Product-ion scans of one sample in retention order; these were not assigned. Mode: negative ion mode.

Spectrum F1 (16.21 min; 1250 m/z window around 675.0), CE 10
strong (>30%): 369.0 169.0
medium (5-30%): 311.2 183.0 413.0 219.0 113.0 325.2 455.0 249.0 481.0 848.9 317.0 339.2 175.0 370.0 184.0 181.0 119.0 312.2 297.2
weak (<5%): 384.9 243.0 119.1 1284.9 326.2 99.9 170.0

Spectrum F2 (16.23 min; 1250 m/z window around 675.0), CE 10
strong (>30%): 369.0 169.0 311.2 183.0
medium (5-30%): 413.0 219.0 113.0 325.2 249.0 481.0 455.0 848.9 317.0 339.2 175.0 370.0 181.0 184.0 312.2 297.2 119.0 384.9
weak (<5%): 243.0 119.1 326.2 99.9 452.9 379.2

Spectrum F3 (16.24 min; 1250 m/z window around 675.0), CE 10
strong (>30%): 369.0 169.0 311.2 183.0
medium (5-30%): 413.0 219.0 113.0 325.2 249.0 481.0 317.0 339.2 455.0 175.0 848.9 181.0 370.0 184.0 312.2 297.2 119.0 384.9 243.0
weak (<5%): 119.1 326.2 452.9 379.2 99.9

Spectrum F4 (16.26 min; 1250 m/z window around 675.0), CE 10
strong (>30%): 369.0 169.0 311.2 183.0
medium (5-30%): 413.0 113.0 219.0 249.0 325.2 481.0 317.0 339.2 175.0 455.0 848.9 370.0 184.0 181.0 312.2 297.2 384.9 119.0 243.0
weak (<5%): 119.1 99.9 764.5 601.6 452.9

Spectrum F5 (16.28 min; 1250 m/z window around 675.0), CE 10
strong (>30%): 369.0 169.0 311.2 183.0
medium (5-30%): 413.0 113.0 219.0 325.2 249.0 481.0 175.0 317.0 339.2 455.0 848.9 184.0 312.2 181.0 370.0 297.2 119.0 243.0 384.9
weak (<5%): 119.1 764.5 99.9 452.9 326.2

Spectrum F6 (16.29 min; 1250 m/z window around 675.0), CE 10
strong (>30%): 369.0 169.0 311.2 183.0
medium (5-30%): 413.0 113.0 219.0 325.2 249.0 481.0 339.2 317.0 175.0 848.9 455.0 184.0 312.2 370.0 181.0 297.2 384.9 243.0 119.0 119.1
weak (<5%): 326.2 601.6 452.9 99.9

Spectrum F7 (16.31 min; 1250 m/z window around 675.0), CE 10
strong (>30%): 369.0 169.0 311.2 183.0
medium (5-30%): 413.0 113.0 219.0 249.0 325.2 481.0 317.0 339.2 175.0 848.9 455.0 184.0 181.0 312.2 370.0 297.2 384.9 243.0 119.0 119.1
weak (<5%): 601.6 452.9 326.2 99.9

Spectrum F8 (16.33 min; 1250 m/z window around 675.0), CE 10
strong (>30%): 369.0 169.0 311.2 183.0
medium (5-30%): 413.0 113.0 219.0 325.2 249.0 481.0 175.0 317.0 339.2 181.0 455.0 184.0 848.9 367.2 312.2 370.0 297.2 243.0 384.9 119.0 119.1
weak (<5%): 99.9 601.6 452.9

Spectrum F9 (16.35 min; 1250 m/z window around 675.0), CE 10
strong (>30%): 369.0 169.0 311.2 183.0
medium (5-30%): 413.0 113.0 219.0 249.0 325.2 175.0 481.0 317.0 339.2 455.0 181.0 312.2 184.0 848.9 297.2 370.0 384.9 243.0 367.2 119.0 119.1
weak (<5%): 601.6 452.9 99.9

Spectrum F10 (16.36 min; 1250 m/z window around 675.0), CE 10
strong (>30%): 369.0 169.0 311.2 183.0
medium (5-30%): 413.0 113.0 249.0 219.0 325.2 175.0 481.0 339.2 317.0 184.0 181.0 455.0 312.2 849.0 297.2 370.0 384.9 243.0 119.0 119.1
weak (<5%): 601.6 452.9 99.9 379.2

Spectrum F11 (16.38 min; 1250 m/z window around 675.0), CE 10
strong (>30%): 369.0 169.0 311.2 183.0
medium (5-30%): 113.0 413.0 249.0 219.0 325.2 175.0 317.0 481.0 339.2 184.0 181.0 455.0 312.2 297.2 370.0 848.9 243.0 384.9 119.0 119.1 601.6
weak (<5%): 99.9 452.9 326.2

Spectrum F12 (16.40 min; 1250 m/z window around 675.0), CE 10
strong (>30%): 369.0 169.0 311.2 183.0
medium (5-30%): 113.0 413.0 249.0 325.2 219.0 175.0 339.2 317.0 481.0 184.0 181.0 312.2 297.2 455.0 848.9 243.0 370.0 384.9 398.2 119.0 119.1 601.6 326.2
weak (<5%): 99.9

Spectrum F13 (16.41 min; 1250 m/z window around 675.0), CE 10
strong (>30%): 369.0 169.0 398.2 311.2 183.0
medium (5-30%): 113.0 413.0 249.0 325.2 219.0 175.0 317.0 399.2 339.2 481.0 181.0 184.0 312.2 297.2 243.0 455.0 848.9 384.9 370.0 324.2 119.1 119.0 601.6

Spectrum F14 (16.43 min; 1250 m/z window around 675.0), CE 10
strong (>30%): 398.2 369.0 169.0
medium (5-30%): 311.2 183.0 399.2 113.0 325.2 413.0 249.0 219.0 175.0 339.2 317.0 481.0 324.2 181.0 184.0 312.2 297.2 243.0
weak (<5%): 384.9 370.0 400.3 848.9 455.0 119.1 119.0

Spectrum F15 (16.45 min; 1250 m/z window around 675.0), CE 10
strong (>30%): 398.2 369.0 169.0
medium (5-30%): 311.2 183.0 399.2 113.0 249.0 325.2 413.0 219.0 175.0 339.2 317.0 481.0 181.0 184.0 312.2 297.2 243.0 324.2
weak (<5%): 384.9 370.0 848.9 265.2 400.3 119.1 455.0

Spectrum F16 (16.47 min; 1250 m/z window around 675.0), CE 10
strong (>30%): 369.0 398.2 169.0 311.2 183.0
medium (5-30%): 113.0 413.0 249.0 325.2 399.2 219.0 175.0 339.2 317.0 481.0 184.0 181.0 312.2 297.2 243.0 384.9 265.2 370.0 455.0 848.9 119.1 119.0 97.0

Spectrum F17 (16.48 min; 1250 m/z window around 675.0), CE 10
strong (>30%): 369.0 169.0 311.2 183.0 398.2 113.0
medium (5-30%): 413.0 249.0 325.2 219.0 175.0 339.2 317.0 481.0 399.2 181.0 184.0 297.2 312.2 243.0 265.2 384.9 370.0 455.0 848.9 97.0 119.0 119.1

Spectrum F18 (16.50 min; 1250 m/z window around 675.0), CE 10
strong (>30%): 369.0 169.0 311.2 183.0
medium (5-30%): 398.2 113.0 413.0 249.0 325.2 219.0 175.0 339.2 317.0 481.0 184.0 181.0 312.2 297.2 243.0 265.2 399.2 384.9 370.0 848.9 455.0 97.0 119.1 601.6

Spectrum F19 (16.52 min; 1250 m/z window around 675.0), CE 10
strong (>30%): 369.0 169.0 311.2 183.0
medium (5-30%): 113.0 413.0 249.0 398.2 325.2 219.0 175.0 339.2 317.0 481.0 396.2 181.0 184.0 265.2 312.2 243.0 297.2 384.9 97.0 370.0 455.0 119.1 848.9 399.2

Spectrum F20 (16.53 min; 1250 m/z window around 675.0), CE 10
strong (>30%): 369.0 169.0 311.2 183.0
medium (5-30%): 113.0 413.0 249.0 325.2 175.0 219.0 398.2 339.2 317.0 481.0 265.2 396.2 181.0 184.0 243.0 297.2 312.2 384.9 370.0 97.0 455.0 848.9 119.1 601.6

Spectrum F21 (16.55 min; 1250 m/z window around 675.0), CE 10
strong (>30%): 369.0 169.0 311.2 183.0 113.0
medium (5-30%): 249.0 413.0 325.2 175.0 219.0 339.2 398.2 317.0 481.0 265.2 181.0 184.0 297.2 312.2 243.0 97.0 455.0 384.9 370.0 848.9 119.1 601.6 119.0

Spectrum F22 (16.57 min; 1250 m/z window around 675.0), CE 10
strong (>30%): 369.0 169.0 183.0 311.2 113.0
medium (5-30%): 413.0 249.0 325.2 175.0 219.0 339.2 317.0 481.0 398.2 265.2 181.0 184.0 243.0 297.2 312.2 97.0 384.9 370.0 455.0 119.1 848.9 119.0 601.6

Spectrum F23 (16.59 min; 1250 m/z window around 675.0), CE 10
strong (>30%): 369.0 169.0 183.0 311.2
medium (5-30%): 113.0 413.0 249.0 325.2 175.0 219.0 339.2 317.0 265.2 481.0 398.2 243.0 184.0 181.0 297.2 312.2 97.0 384.9 370.0 455.0 119.1 849.0 119.0 601.6

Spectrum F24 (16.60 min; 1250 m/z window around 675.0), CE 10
strong (>30%): 369.0 169.0 311.2 183.0 113.0
medium (5-30%): 413.0 249.0 325.2 175.0 219.0 339.2 317.0 265.2 481.0 398.2 97.0 181.0 243.0 297.2 184.0 312.2 370.0 384.9 455.0 848.9 119.1 601.6 119.0

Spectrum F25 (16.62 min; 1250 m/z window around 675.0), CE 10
strong (>30%): 369.0 169.0 311.2 183.0 113.0
medium (5-30%): 413.0 249.0 325.2 175.0 219.0 339.2 265.2 317.0 481.0 398.2 97.0 181.0 297.2 184.0 243.0 312.2 384.9 370.0 455.0 848.9 601.6 119.1 99.9

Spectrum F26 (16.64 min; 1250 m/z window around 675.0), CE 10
strong (>30%): 369.0 169.0 183.0 311.2 413.0
medium (5-30%): 113.0 249.0 219.0 325.2 455.0 175.0 339.2 265.2 317.0 323.2 848.9 481.0 181.0 97.0 370.0 184.0 297.2 243.0 398.2 312.2 384.9 459.2 119.0

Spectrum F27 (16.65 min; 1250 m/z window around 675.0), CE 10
strong (>30%): 369.0 169.0
medium (5-30%): 413.0 311.2 183.0 455.0 219.0 323.2 848.9 113.0 325.2 265.2 339.2 175.0 249.0 370.0 97.0 459.2 297.2 385.2 184.0 255.2 119.0 312.2 317.0 481.0 398.2
weak (<5%): 527.2

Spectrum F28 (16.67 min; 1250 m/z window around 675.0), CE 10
strong (>30%): 369.0 169.0
medium (5-30%): 311.2 183.0 413.0 219.0 323.2 265.2 325.2 113.0 339.2 175.0 455.0 97.0 848.9 370.0 255.2 385.2 297.2 459.2 249.0 533.5 184.0 119.0 312.2 669.5 398.2
weak (<5%): 355.2

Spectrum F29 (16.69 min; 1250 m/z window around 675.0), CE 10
strong (>30%): 369.0 169.0
medium (5-30%): 311.2 183.0 413.0 219.0 323.2 265.2 325.2 113.0 455.0 339.2 175.0 97.0 848.9 370.0 249.0 255.2 385.2 297.2 459.2 119.0 184.0 312.2 533.5
weak (<5%): 669.5 527.2 355.2

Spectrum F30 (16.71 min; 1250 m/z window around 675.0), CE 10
strong (>30%): 369.0 169.0
medium (5-30%): 413.0 183.0 311.2 455.0 219.0 323.2 849.0 113.0 265.2 325.2 339.2 175.0 249.0 97.0 370.0 459.2 297.2 317.0 481.0 385.2 184.0 312.2 527.2 255.2
weak (<5%): 119.0 181.0

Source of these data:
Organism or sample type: Homo sapiens
Acquired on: Waters Xevo-G2-S
Medium: TexMACS with IL-7, IL-15 and 3% human serum
Genotype: untransduced (no CAR)
Clinical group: healthy donor
Extract: 80% methanol
Material: T cells
This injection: chromatography: Reversed phase; ACQUITY UPLC HSS T3 (100 x 2.1mm,1.8um)
Dataset: Metabolomic analysis of CAR T-cells and untransduced T-cells from healthy donor
